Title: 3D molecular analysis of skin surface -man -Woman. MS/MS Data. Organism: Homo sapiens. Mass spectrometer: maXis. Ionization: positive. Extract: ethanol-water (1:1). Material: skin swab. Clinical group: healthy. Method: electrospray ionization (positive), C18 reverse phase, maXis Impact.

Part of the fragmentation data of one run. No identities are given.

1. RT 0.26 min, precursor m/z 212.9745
> 161.999	999
> 203.025	913
> 191.048	899
> 195.096	871
> 193.031	814
> 192.029	799
> 182.001	785
> 197.156	742
> 209.055	742
> 201.050	714
> 180.054	699
> 156.077	685
> 125.989	671
> 183.047	671
> 156.981	642
> 196.960	642
> 196.087	628
> 152.943	614
> 198.062	614
> 110.072	599
> 167.056	585
> 152.021	557
> 174.025	557
> 167.084	542
> 192.056	528
> 130.966	500
> 195.066	471
> 171.035	428

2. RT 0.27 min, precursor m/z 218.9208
> 177.016	999
> 147.115	659
> 115.046	601
> 178.017	601
> 131.003	579
> 200.044	568
> 217.106	534
> 128.004	522
> 175.035	522
> 149.013	454
> 217.197	454
> 159.012	443
> 161.028	431
> 156.094	420
> 159.994	420
> 200.097	420
> 201.118	420
> 203.068	420
> 142.002	409
> 190.064	386
> 130.059	284
> 191.169	193

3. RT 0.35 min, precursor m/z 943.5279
> 672.039	999
> 618.482	861
> 564.890	815
> 761.949	800
> 281.938	784
> 344.062	769
> 643.571	769
> 602.033	722
> 631.481	722
> 764.478	676
> 756.947	661
> 934.073	661
> 893.589	615
> 521.050	600
> 836.932	569
> 325.117	554
> 810.829	523
> 538.963	507
> 686.870	507
> 524.877	492
> 461.850	476
> 886.850	476
> 930.300	476
> 568.965	461
> 674.755	461
> 340.869	446
> 373.772	446
> 677.208	430

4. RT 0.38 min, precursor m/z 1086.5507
> 922.000	999
> 120.086	400
> 789.992	388
> 891.604	315
> 985.093	303
> 881.477	285
> 1075.998	285
> 831.466	272
> 496.099	260
> 204.063	248
> 799.501	248
> 623.118	242
> 712.701	236
> 643.954	230
> 496.516	224
> 565.008	224
> 929.335	224
> 319.925	218
> 438.928	218
> 984.444	218
> 947.190	200
> 369.120	194
> 690.394	194
> 747.439	194
> 1083.970	194
> 686.619	188
> 944.032	188
> 960.971	188

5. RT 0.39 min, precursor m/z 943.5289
> 701.946	999
> 864.455	832
> 906.946	733
> 629.238	716
> 636.070	716
> 325.089	699
> 382.070	699
> 242.113	633
> 654.934	633
> 666.479	633
> 667.959	633
> 506.082	616
> 608.549	600
> 523.050	549
> 844.045	549
> 383.082	516
> 575.920	483
> 606.827	483
> 628.898	466
> 768.400	466
> 496.746	450
> 920.789	433
> 433.988	400
> 712.206	383
> 877.021	366
> 547.818	300
> 928.898	250
> 695.995	216

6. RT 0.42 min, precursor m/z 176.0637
> 129.116	999
> 120.107	373
> 138.121	292
> 141.093	256
> 111.104	175
> 158.037	172
> 114.095	156
> 98.084	152
> 99.106	152
> 124.112	149
> 158.001	149
> 159.104	149
> 130.102	146
> 160.132	146
> 98.104	143
> 107.973	143
> 122.098	143
> 154.114	143
> 128.987	117
> 130.122	117
> 128.033	110
> 89.993	104
> 152.021	104
> 115.037	97
> 131.999	97
> 158.961	97
> 172.833	91
> 141.138	88

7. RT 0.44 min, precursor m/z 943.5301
> 906.946	999
> 677.970	854
> 605.035	835
> 630.901	799
> 906.845	763
> 371.893	726
> 527.159	726
> 582.060	636
> 883.026	636
> 913.136	617
> 512.986	581
> 940.977	509
> 424.038	490
> 597.481	490
> 424.895	472
> 610.839	400
> 523.100	381
> 930.883	345
> 840.165	291
> 316.053	218
> 475.108	200

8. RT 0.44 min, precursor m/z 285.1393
> 129.066	999
> 185.155	999
> 193.996	945
> 220.947	945
> 125.136	856
> 248.089	838
> 231.025	821
> 249.221	731
> 244.995	713
> 217.009	696
> 225.113	696
> 241.986	678
> 265.132	678
> 244.239	642
> 283.146	535
> 242.953	517
> 199.046	250

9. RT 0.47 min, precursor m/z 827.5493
> 825.966	999
> 542.521	468
> 785.803	398
> 348.142	390
> 632.903	390
> 385.119	359
> 370.031	351
> 387.873	351
> 825.178	351
> 485.856	343
> 498.043	343
> 721.595	336
> 732.954	328
> 389.882	320
> 825.801	304
> 324.010	281
> 703.914	281
> 399.990	273
> 602.971	273
> 743.983	258
> 809.170	250
> 676.784	242
> 391.373	234
> 766.857	234
> 360.726	226
> 474.895	195
> 599.960	187
> 505.899	172

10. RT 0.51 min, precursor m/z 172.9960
> 126.055	999
> 136.970	757
> 153.961	725
> 139.004	677
> 156.099	677
> 141.034	612
> 150.023	580
> 138.952	548
> 132.006	516

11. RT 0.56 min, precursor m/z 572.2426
> 526.506	999
> 321.011	487
> 188.001	418
> 543.481	410
> 511.019	401
> 505.872	393
> 288.996	376
> 396.016	350
> 216.986	333
> 381.997	333
> 487.199	324
> 331.185	316
> 132.114	299
> 287.051	299
> 544.475	282
> 530.372	273
> 353.046	239
> 489.143	213
> 324.060	179
> 546.041	162
> 517.155	94

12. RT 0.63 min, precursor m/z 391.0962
> 149.026	999
> 297.046	270
> 297.935	237
> 329.052	221
> 368.830	221
> 89.044	199
> 317.899	171
> 289.131	138
> 151.078	83

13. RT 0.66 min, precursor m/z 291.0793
> 160.134	999
> 140.109	220
> 273.221	220
> 161.147	182
> 128.112	153
> 158.118	144
> 251.101	138
> 124.976	129
> 128.988	126
> 142.123	126
> 229.117	120
> 135.032	115
> 97.088	112
> 146.117	112
> 144.106	106
> 112.014	91
> 134.074	88
> 274.220	88
> 175.148	85
> 189.048	85

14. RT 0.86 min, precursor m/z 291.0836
> 160.134	999
> 273.214	388
> 249.037	369
> 246.043	356
> 108.085	337
> 161.136	293
> 140.102	280
> 117.091	274
> 113.120	261
> 142.128	242
> 253.180	235
> 274.221	235
> 205.083	229
> 217.142	210
> 258.883	70

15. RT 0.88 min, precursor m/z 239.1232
> 237.022	999
> 217.151	861
> 133.090	830
> 215.915	753
> 181.083	738
> 89.063	723
> 109.103	723
> 177.010	723
> 167.089	692
> 195.964	692
> 143.057	676
> 220.040	676
> 131.005	645
> 225.950	645
> 237.062	584
> 194.982	569
> 183.098	553
> 237.102	522
> 132.020	492
> 134.047	492
> 237.209	477
> 237.123	461
> 189.993	446
> 206.988	200

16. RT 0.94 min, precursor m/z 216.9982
> 185.928	999
> 169.915	694
> 143.126	472
> 175.198	388
> 181.121	250

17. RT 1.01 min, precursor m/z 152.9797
> 99.075	999
> 128.963	894
> 133.936	859
> 109.114	824
> 110.009	771
> 123.011	701

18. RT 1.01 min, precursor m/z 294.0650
> 160.136	999
> 278.993	326
> 100.999	281
> 254.861	246
> 202.971	236
> 228.016	231
> 266.060	221
> 247.000	211
> 273.884	206
> 161.143	201
> 235.133	201
> 203.056	171
> 181.990	125
> 211.079	90
> 251.019	75
> 169.216	50

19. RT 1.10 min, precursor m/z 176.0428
> 158.120	999
> 129.123	525
> 159.125	504
> 128.954	454
> 128.985	434
> 159.964	343
> 107.986	323
> 158.027	151
> 158.959	101
> 80.901	50

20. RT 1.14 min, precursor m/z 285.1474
> 213.183	999
> 223.204	999
> 167.918	880
> 239.067	880
> 265.142	880
> 283.186	880
> 145.109	856
> 262.250	856
> 135.116	785
> 214.178	785
> 239.021	785
> 239.153	785
> 265.248	713
> 201.186	642
> 283.126	595
> 227.013	428

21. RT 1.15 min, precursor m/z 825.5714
> 686.432	999
> 629.299	929
> 173.079	789
> 342.912	789
> 255.771	736
> 551.813	736
> 565.524	736
> 532.832	719
> 820.549	719
> 632.138	666
> 390.909	596
> 665.925	578
> 735.929	578
> 743.474	578
> 823.025	561
> 682.886	544
> 822.009	544
> 715.179	508
> 685.692	491
> 690.678	456
> 190.226	438
> 693.950	438
> 734.952	421
> 822.049	386
> 695.121	351
> 444.827	298

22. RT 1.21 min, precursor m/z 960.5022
> 957.979	999
> 514.458	753
> 408.747	677
> 636.840	677
> 845.963	661
> 760.435	646
> 822.758	569
> 902.089	507
> 711.948	492
> 517.604	477
> 958.089	477
> 811.029	446
> 841.333	446
> 731.827	430
> 838.674	353
> 869.937	323
> 561.811	292
> 600.995	292
> 355.894	277
> 411.936	277
> 949.178	246
> 379.075	215
> 580.794	200
> 468.211	92
> 538.437	77

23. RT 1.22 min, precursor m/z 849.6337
> 808.002	999
> 550.851	452
> 809.003	452
> 499.252	401
> 342.949	359
> 716.400	359
> 535.491	350
> 593.510	324
> 663.074	299
> 806.038	282
> 810.038	273
> 753.252	265
> 760.825	230
> 632.819	205
> 683.116	205
> 333.180	196
> 633.946	188
> 333.260	171
> 333.318	162
> 758.828	162
> 565.899	154
> 691.034	145
> 789.877	145
> 812.770	137
> 333.689	128
> 333.402	102
> 808.391	102
> 815.212	85

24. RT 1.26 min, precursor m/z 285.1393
> 103.005	999
> 223.213	999
> 139.112	943
> 212.013	905
> 265.252	867
> 135.116	848
> 139.042	848
> 153.123	848
> 111.118	829
> 163.151	792
> 215.202	792
> 123.114	773
> 167.148	773
> 165.988	754
> 237.001	735
> 239.015	735
> 166.157	716
> 182.162	716
> 195.177	716
> 244.965	716
> 139.082	697
> 248.249	641
> 181.143	603
> 258.253	603
> 145.054	584
> 263.008	584
> 145.126	528
> 194.857	471

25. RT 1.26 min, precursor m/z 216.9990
> 172.083	999
> 126.953	854
> 158.082	763
> 215.056	581
> 169.985	291
> 185.036	236

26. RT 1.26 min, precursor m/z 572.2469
> 527.009	999
> 188.004	426
> 485.962	426
> 309.984	416
> 413.249	398
> 398.878	361
> 526.500	361
> 528.500	351
> 374.066	342
> 371.871	333
> 406.854	314
> 316.146	259
> 458.930	259
> 500.885	222
> 526.649	185
> 268.295	102
> 262.245	46
> 432.080	46
> 511.751	46

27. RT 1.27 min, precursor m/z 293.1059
> 160.135	999
> 273.218	198
> 161.147	115
> 140.104	112
> 180.870	112
> 102.092	110
> 174.993	110
> 152.879	102
> 251.975	96
> 148.992	45

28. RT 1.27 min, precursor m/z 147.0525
> 129.115	999
> 111.104	642
> 132.007	622
> 107.074	581
> 128.951	459
> 147.052	408
> 128.992	377

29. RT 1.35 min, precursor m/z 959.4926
> 744.267	999
> 783.090	787
> 866.465	787
> 867.854	769
> 767.861	711
> 77.071	634
> 309.315	615
> 701.932	557
> 670.767	538
> 794.710	538
> 859.789	538
> 694.795	500
> 822.797	500
> 725.193	480
> 950.195	442
> 872.004	365
> 953.806	346
> 448.907	211
> 284.295	96

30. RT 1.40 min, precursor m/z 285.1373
> 123.123	999
> 247.237	979
> 101.955	939
> 194.000	919
> 135.119	859
> 229.217	859
> 103.088	839
> 212.018	839
> 177.166	819
> 206.039	799
> 149.137	779
> 93.872	739
> 139.121	739
> 215.068	739
> 223.049	739
> 257.045	680
> 196.918	659
> 227.194	639
> 109.105	599
> 109.855	579
> 122.109	540
> 221.012	540
> 249.970	439
> 137.064	340
> 117.091	200
